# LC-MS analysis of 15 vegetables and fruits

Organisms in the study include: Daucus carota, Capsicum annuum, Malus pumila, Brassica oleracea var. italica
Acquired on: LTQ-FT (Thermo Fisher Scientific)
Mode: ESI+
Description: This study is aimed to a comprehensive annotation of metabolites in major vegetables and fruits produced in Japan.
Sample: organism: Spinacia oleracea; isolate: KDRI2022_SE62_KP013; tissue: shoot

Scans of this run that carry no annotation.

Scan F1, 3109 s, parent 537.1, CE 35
> 347.1 97
> 361.1 999

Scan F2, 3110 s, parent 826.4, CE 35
> 794.3 999

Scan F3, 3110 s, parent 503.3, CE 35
> 181.2 134
> 282.1 191
> 305.1 159
> 331.3 169
> 340.6 125
> 384.6 180
> 386.2 272
> 395.7 159
> 401.2 164
> 405.2 679
> 425.4 156
> 441.1 456
> 443.4 130
> 444.3 270
> 449.0 210
> 457.3 864
> 461.3 291
> 471.2 343
> 472.3 457
> 475.3 515
> 476.2 139
> 478.1 131
> 482.4 244
> 485.1 999
> 488.3 280
> 489.4 399
> 493.7 149
> 503.2 136

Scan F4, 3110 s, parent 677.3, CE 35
> 411.0 51
> 429.5 132
> 430.3 111
> 483.2 38
> 494.3 33
> 504.1 51
> 515.2 60
> 520.2 128
> 521.3 253
> 522.2 129
> 523.3 136
> 539.2 29
> 566.2 34
> 590.3 31
> 602.9 38
> 608.5 159
> 619.4 31
> 628.3 232
> 634.2 46
> 636.1 78
> 642.2 163
> 644.6 34
> 646.1 340
> 650.2 34
> 658.5 40
> 659.5 212
> 660.2 999
> 661.0 56

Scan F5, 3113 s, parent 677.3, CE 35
> 285.1 42
> 316.6 25
> 339.1 27
> 357.1 38
> 372.9 24
> 393.4 26
> 411.3 101
> 429.3 131
> 457.2 22
> 462.2 23
> 488.1 33
> 490.3 25
> 504.2 32
> 514.3 105
> 520.2 390
> 522.2 204
> 538.3 27
> 585.0 30
> 601.2 33
> 615.7 31
> 617.0 35
> 627.2 228
> 640.6 38
> 641.3 167
> 645.2 612
> 649.2 23
> 658.5 111
> 659.3 999

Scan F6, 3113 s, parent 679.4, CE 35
> 285.2 30
> 395.3 74
> 401.1 25
> 413.3 69
> 431.3 176
> 464.2 106
> 490.2 85
> 503.0 30
> 504.3 39
> 508.2 62
> 522.2 210
> 608.4 24
> 611.3 65
> 617.4 27
> 629.2 310
> 643.2 97
> 647.2 758
> 661.2 999

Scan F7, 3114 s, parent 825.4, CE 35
> 383.3 202
> 401.4 314
> 491.3 89
> 494.3 149
> 648.8 251
> 649.5 72
> 683.4 208
> 691.0 130
> 753.7 191
> 771.3 53
> 793.4 999
> 797.5 179
> 807.5 95
> 825.8 83

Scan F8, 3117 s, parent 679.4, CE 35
> 315.2 44
> 370.9 25
> 401.1 46
> 431.2 163
> 464.2 151
> 489.7 41
> 490.3 64
> 508.2 77
> 522.2 286
> 587.0 30
> 603.1 20
> 611.2 80
> 629.2 215
> 635.3 36
> 643.3 130
> 647.3 999
> 661.1 517
> 662.0 25

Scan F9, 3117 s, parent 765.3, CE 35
> 401.2 29
> 550.3 158
> 551.3 25
> 576.2 265
> 577.3 38
> 594.1 67
> 608.2 671
> 609.2 86
> 673.2 46
> 679.2 21
> 689.3 62
> 697.2 60
> 705.2 127
> 706.2 23
> 715.2 146
> 716.3 36
> 729.2 132
> 730.3 32
> 733.2 999
> 734.2 246
> 747.2 133
> 748.2 43

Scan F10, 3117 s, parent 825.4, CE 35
> 401.1 101
> 479.4 107
> 602.6 228
> 613.2 148
> 615.5 507
> 631.1 207
> 649.4 281
> 663.1 999
> 667.0 107
> 683.3 163
> 711.5 301
> 756.8 181
> 790.2 255
> 793.0 528
> 807.7 409

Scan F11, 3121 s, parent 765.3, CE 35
> 401.3 36
> 445.2 21
> 532.2 21
> 550.3 176
> 576.2 310
> 594.0 73
> 608.1 579
> 673.2 55
> 689.3 63
> 697.2 59
> 705.2 108
> 715.2 152
> 729.1 147
> 733.2 999
> 747.1 136

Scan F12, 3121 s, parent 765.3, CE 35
> 401.2 27
> 550.2 173
> 551.3 37
> 564.2 20
> 576.2 285
> 577.2 79
> 594.0 65
> 608.1 679
> 609.2 141
> 673.2 46
> 689.2 65
> 697.2 74
> 705.2 128
> 706.2 36
> 715.2 144
> 716.2 49
> 721.3 21
> 729.2 148
> 730.3 51
> 733.2 999
> 734.2 321
> 747.1 128
> 748.1 62

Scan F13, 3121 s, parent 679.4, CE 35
> 295.3 42
> 315.1 84
> 355.3 143
> 383.1 107
> 401.3 129
> 413.5 42
> 431.3 89
> 446.3 75
> 464.4 113
> 482.1 86
> 490.0 85
> 503.2 70
> 522.3 543
> 575.2 42
> 576.1 56
> 593.5 45
> 603.1 79
> 611.4 240
> 615.1 50
> 617.3 38
> 619.0 90
> 629.4 81
> 634.0 54
> 635.5 137
> 636.1 67
> 643.3 122
> 647.3 999
> 661.2 225

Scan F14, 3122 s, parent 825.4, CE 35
> 401.5 158
> 408.1 36
> 453.4 52
> 497.0 41
> 497.6 73
> 505.8 73
> 539.5 80
> 565.5 39
> 617.9 32
> 619.2 34
> 630.8 70
> 631.5 55
> 632.6 66
> 663.1 999
> 663.8 47
> 678.3 104
> 686.8 66
> 721.3 53
> 749.4 44
> 757.5 142
> 774.4 49
> 775.3 246
> 776.9 23
> 789.1 57
> 793.1 300
> 807.3 279
> 825.5 71

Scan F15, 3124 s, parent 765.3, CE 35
> 401.2 33
> 550.2 160
> 576.2 287
> 594.0 55
> 608.1 600
> 673.3 54
> 679.2 21
> 689.2 65
> 697.2 79
> 705.3 120
> 715.2 167
> 729.2 129
> 733.2 999
> 747.1 118

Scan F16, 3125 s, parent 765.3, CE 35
> 401.1 32
> 550.3 147
> 551.2 28
> 576.2 263
> 577.3 52
> 594.1 71
> 608.2 637
> 609.1 104
> 673.3 38
> 679.3 21
> 689.2 62
> 697.2 61
> 705.2 145
> 706.3 33
> 715.2 155
> 716.3 41
> 721.2 25
> 729.2 137
> 730.2 36
> 733.2 999
> 734.3 256
> 747.1 136
> 748.2 40

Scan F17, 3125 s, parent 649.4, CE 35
> 293.9 25
> 315.1 86
> 371.1 23
> 446.3 49
> 464.3 845
> 478.1 20
> 484.1 34
> 490.2 140
> 496.0 22
> 507.5 30
> 508.1 318
> 522.1 345
> 573.1 20
> 589.1 42
> 599.3 181
> 603.2 25
> 617.2 999
> 619.2 25
> 631.1 138

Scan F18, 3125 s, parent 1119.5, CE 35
> 901.2 999
> 1090.9 257

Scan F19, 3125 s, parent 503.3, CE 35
> 203.1 24
> 204.1 37
> 214.2 23
> 342.1 40
> 376.2 33
> 378.3 62
> 396.3 65
> 424.3 97
> 439.7 40
> 440.3 129
> 442.3 157
> 458.1 999
> 468.2 38
> 472.2 37
> 485.6 84
> 486.3 224

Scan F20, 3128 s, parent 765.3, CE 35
> 401.1 29
> 550.2 165
> 576.2 312
> 594.1 63
> 608.1 576
> 673.2 52
> 679.3 23
> 689.2 57
> 697.2 72
> 705.3 98
> 715.1 153
> 729.2 134
> 733.2 999
> 747.2 107

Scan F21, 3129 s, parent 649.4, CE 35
> 315.2 68
> 371.2 42
> 403.0 20
> 446.3 46
> 457.3 56
> 464.3 755
> 478.1 54
> 484.1 22
> 490.1 155
> 492.2 33
> 496.2 26
> 508.0 324
> 522.2 300
> 589.2 44
> 599.2 158
> 603.0 86
> 617.1 999
> 631.2 199

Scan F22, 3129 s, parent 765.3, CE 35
> 550.1 47
> 551.2 112
> 552.2 98
> 576.2 64
> 577.2 222
> 578.2 189
> 595.1 51
> 596.1 30
> 608.3 137
> 609.2 494
> 610.1 423
> 674.3 42
> 675.3 37
> 690.2 52
> 691.2 71
> 698.4 70
> 699.3 64
> 706.2 109
> 707.3 99
> 716.4 94
> 717.3 140
> 730.1 105
> 731.3 129
> 733.2 59
> 734.2 674
> 735.2 999
> 748.1 119
> 749.1 148

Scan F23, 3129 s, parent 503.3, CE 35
> 203.2 58
> 214.2 39
> 254.2 37
> 311.1 32
> 329.2 126
> 330.2 36
> 337.2 78
> 342.2 34
> 372.4 70
> 376.4 73
> 378.2 51
> 396.2 103
> 412.3 44
> 422.1 38
> 424.3 221
> 428.5 38
> 432.3 32
> 440.2 323
> 442.3 289
> 457.7 344
> 458.3 999
> 460.2 60
> 468.3 88
> 472.3 251
> 476.3 60
> 485.4 69
> 486.1 589
> 488.2 39

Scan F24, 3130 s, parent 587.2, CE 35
> 231.3 88
> 243.2 90
> 274.6 73
> 279.0 220
> 292.8 164
> 309.1 76
> 371.2 78
> 375.3 65
> 402.8 75
> 407.4 77
> 424.5 73
> 425.2 129
> 440.9 305
> 458.4 65
> 462.1 80
> 462.9 76
> 499.1 85
> 533.4 70
> 537.1 65
> 543.2 70
> 551.1 94
> 555.3 61
> 567.2 220
> 568.3 727
> 569.2 999
> 570.2 63
> 576.7 62
> 577.7 90

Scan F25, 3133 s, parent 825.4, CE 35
> 247.2 28
> 390.7 31
> 430.4 25
> 495.0 28
> 513.9 87
> 525.1 36
> 535.2 34
> 548.4 202
> 572.2 68
> 661.5 31
> 663.3 53
> 688.9 139
> 720.1 71
> 722.1 41
> 740.0 81
> 748.3 33
> 764.3 37
> 765.7 111
> 766.5 77
> 776.5 36
> 782.6 104
> 790.1 60
> 794.3 999
> 795.0 30
> 800.8 54
> 807.5 31
> 808.7 49
> 825.4 56

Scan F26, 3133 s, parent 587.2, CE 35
> 184.0 63
> 198.1 79
> 242.6 77
> 272.8 83
> 279.1 326
> 292.7 149
> 308.9 91
> 373.2 81
> 406.0 99
> 410.5 86
> 414.5 63
> 422.5 132
> 424.5 106
> 425.5 81
> 441.0 168
> 455.0 203
> 464.9 59
> 466.1 65
> 467.1 57
> 500.3 77
> 505.2 84
> 524.4 60
> 551.3 98
> 559.2 63
> 568.2 634
> 569.2 999
> 570.5 109
> 578.3 60

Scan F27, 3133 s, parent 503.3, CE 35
> 174.1 31
> 203.2 43
> 204.3 30
> 214.1 59
> 250.3 40
> 308.0 25
> 310.1 29
> 328.4 29
> 329.1 153
> 376.4 61
> 378.2 133
> 396.3 83
> 412.1 66
> 422.2 35
> 424.3 151
> 439.4 44
> 440.2 232
> 442.3 288
> 457.6 301
> 458.4 999
> 459.9 73
> 467.9 95
> 472.3 92
> 473.3 49
> 476.2 36
> 486.0 473
> 486.7 24
> 489.3 39

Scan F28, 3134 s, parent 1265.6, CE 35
> 820.0 249
> 1075.2 96
> 1146.4 999

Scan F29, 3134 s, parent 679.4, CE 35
> 203.1 27
> 248.8 27
> 336.2 51
> 361.1 37
> 394.5 28
> 402.4 27
> 412.4 63
> 440.3 32
> 458.3 39
> 464.4 29
> 465.2 47
> 486.1 30
> 490.3 30
> 491.1 56
> 503.7 90
> 509.0 67
> 512.1 272
> 522.4 112
> 523.2 284
> 604.3 38
> 612.2 71
> 630.3 173
> 644.3 45
> 647.6 93
> 648.3 999
> 656.6 39
> 662.3 724
> 670.4 35

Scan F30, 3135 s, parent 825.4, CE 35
> 313.6 41
> 503.6 32
> 520.4 26
> 536.1 40
> 560.3 28
> 561.0 36
> 577.8 66
> 650.5 21
> 655.4 103
> 664.5 41
> 698.4 49
> 740.5 66
> 752.3 42
> 763.3 29
> 767.1 44
> 782.3 87
> 787.7 54
> 794.3 999
> 808.3 248
> 825.4 36

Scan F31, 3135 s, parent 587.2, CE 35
> 183.9 108
> 239.1 204
> 243.1 92
> 279.1 404
> 293.0 451
> 309.1 174
> 353.0 179
> 355.4 136
> 393.2 114
> 404.8 162
> 412.2 103
> 424.6 287
> 425.5 251
> 434.3 104
> 441.0 289
> 454.8 142
> 474.2 106
> 498.3 151
> 513.9 91
> 525.4 158
> 550.5 268
> 552.3 192
> 553.7 107
> 557.4 224
> 563.1 101
> 568.2 673
> 569.3 999
> 570.9 159

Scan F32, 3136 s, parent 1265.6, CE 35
> 1089.3 999

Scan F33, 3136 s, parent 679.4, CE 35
> 310.2 185
> 314.8 39
> 398.3 36
> 401.1 77
> 413.2 80
> 414.1 89
> 431.2 31
> 432.3 43
> 455.3 73
> 465.3 88
> 491.2 96
> 503.6 45
> 504.2 88
> 511.8 85
> 512.4 251
> 517.9 32
> 518.5 54
> 522.4 49
> 523.1 322
> 599.2 44
> 612.3 52
> 630.3 226
> 643.9 89
> 644.6 41
> 647.4 96
> 648.3 972
> 658.3 32
> 662.2 999

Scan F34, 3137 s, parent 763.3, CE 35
> 605.0 27
> 606.0 98
> 608.2 84
> 712.2 109
> 713.2 244
> 726.2 48
> 727.2 28
> 730.2 166
> 731.2 102
> 744.3 252
> 745.2 999

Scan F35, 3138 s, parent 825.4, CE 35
> 373.0 33
> 453.3 25
> 543.3 39
> 560.0 36
> 618.7 34
> 637.2 21
> 650.7 27
> 655.9 27
> 697.4 49
> 720.9 25
> 754.1 28
> 764.2 104
> 782.6 57
> 789.5 24
> 794.4 999
> 808.1 230

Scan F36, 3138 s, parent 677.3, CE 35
> 285.2 110
> 375.3 22
> 393.3 110
> 411.3 999
> 429.2 673
> 520.3 33
> 615.2 56
> 641.1 24
> 644.2 37
> 645.2 54
> 658.4 33
> 659.2 187

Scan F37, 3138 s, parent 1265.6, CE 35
> 519.3 351
> 752.3 318
> 953.6 460
> 1002.2 385
> 1065.5 318
> 1098.9 240
> 1103.7 370
> 1144.5 177
> 1145.7 203
> 1248.4 999

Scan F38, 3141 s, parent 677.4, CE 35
> 285.1 94
> 375.3 21
> 393.3 128
> 411.3 999
> 429.3 690
> 520.2 23
> 615.3 49
> 645.3 23
> 658.4 22
> 659.3 112

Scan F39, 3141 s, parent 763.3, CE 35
> 605.0 32
> 606.1 90
> 712.2 110
> 713.2 181
> 726.2 32
> 727.2 29
> 730.3 175
> 731.2 100
> 744.2 220
> 745.1 999

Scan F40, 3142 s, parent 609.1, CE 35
> 361.1 999
> 523.0 45

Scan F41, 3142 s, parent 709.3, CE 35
> 336.0 59
> 455.3 22
> 461.2 27
> 520.3 113
> 522.4 51
> 533.4 25
> 538.3 21
> 552.1 999
> 627.3 91
> 641.1 32
> 645.4 31
> 658.6 63
> 659.2 606
> 665.4 23
> 672.6 56
> 673.3 156
> 676.1 135
> 677.1 738
> 690.4 136
> 691.3 593

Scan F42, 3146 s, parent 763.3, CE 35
> 605.1 33
> 606.1 97
> 712.2 91
> 713.3 164
> 726.2 37
> 730.3 999
> 731.3 398
> 744.3 235
> 745.2 713

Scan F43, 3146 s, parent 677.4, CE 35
> 285.2 98
> 375.4 29
> 393.2 108
> 411.3 999
> 429.3 651
> 520.2 21
> 615.2 48
> 641.2 22
> 658.7 28
> 659.3 92

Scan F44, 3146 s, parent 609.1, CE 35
> 361.1 999
> 523.0 45

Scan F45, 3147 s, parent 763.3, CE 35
> 575.3 28
> 606.0 73
> 607.1 47
> 608.4 35
> 611.3 38
> 643.2 72
> 713.2 34
> 714.3 42
> 728.3 24
> 731.3 999
> 732.2 401
> 745.2 65
> 746.3 118

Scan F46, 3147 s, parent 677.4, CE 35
> 267.1 28
> 285.2 111
> 286.2 91
> 288.1 21
> 358.2 25
> 376.4 35
> 393.5 48
> 394.4 106
> 411.4 555
> 412.4 999
> 429.3 362
> 430.2 863
> 520.6 33
> 521.3 109
> 523.2 46
> 597.0 20
> 598.5 36
> 615.2 37
> 616.2 112
> 628.4 46
> 642.4 32
> 646.2 109
> 654.3 24
> 659.5 54
> 660.2 468
> 661.1 22

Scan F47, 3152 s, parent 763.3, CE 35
> 731.2 999
> 732.3 304
> 745.2 39
> 746.2 55

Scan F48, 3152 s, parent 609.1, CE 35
> 361.1 999
> 523.1 45

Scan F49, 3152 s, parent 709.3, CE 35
> 520.4 123
> 522.4 54
> 524.2 37
> 530.8 22
> 533.0 42
> 538.3 61
> 546.2 23
> 547.4 23
> 552.2 868
> 556.3 21
> 570.4 26
> 578.2 24
> 627.1 45
> 640.3 33
> 641.3 50
> 645.1 44
> 658.6 115
> 659.3 545
> 673.1 178
> 676.5 135
> 677.2 999
> 690.3 123
> 691.3 418

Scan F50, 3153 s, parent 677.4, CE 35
> 285.2 132
> 286.2 88
> 344.2 27
> 375.4 27
> 376.4 29
> 393.3 92
> 394.3 134
> 411.2 577
> 412.3 999
> 429.3 468
> 430.3 855
> 514.9 73
> 520.2 58
> 521.3 83
> 522.3 57
> 523.4 66
> 555.1 26
> 559.2 21
> 598.5 22
> 616.2 68
> 628.1 53
> 641.2 23
> 642.3 40
> 646.2 111
> 659.5 86
> 660.2 398
> 661.4 29

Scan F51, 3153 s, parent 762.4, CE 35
> 712.2 40
> 730.3 999
> 744.3 37
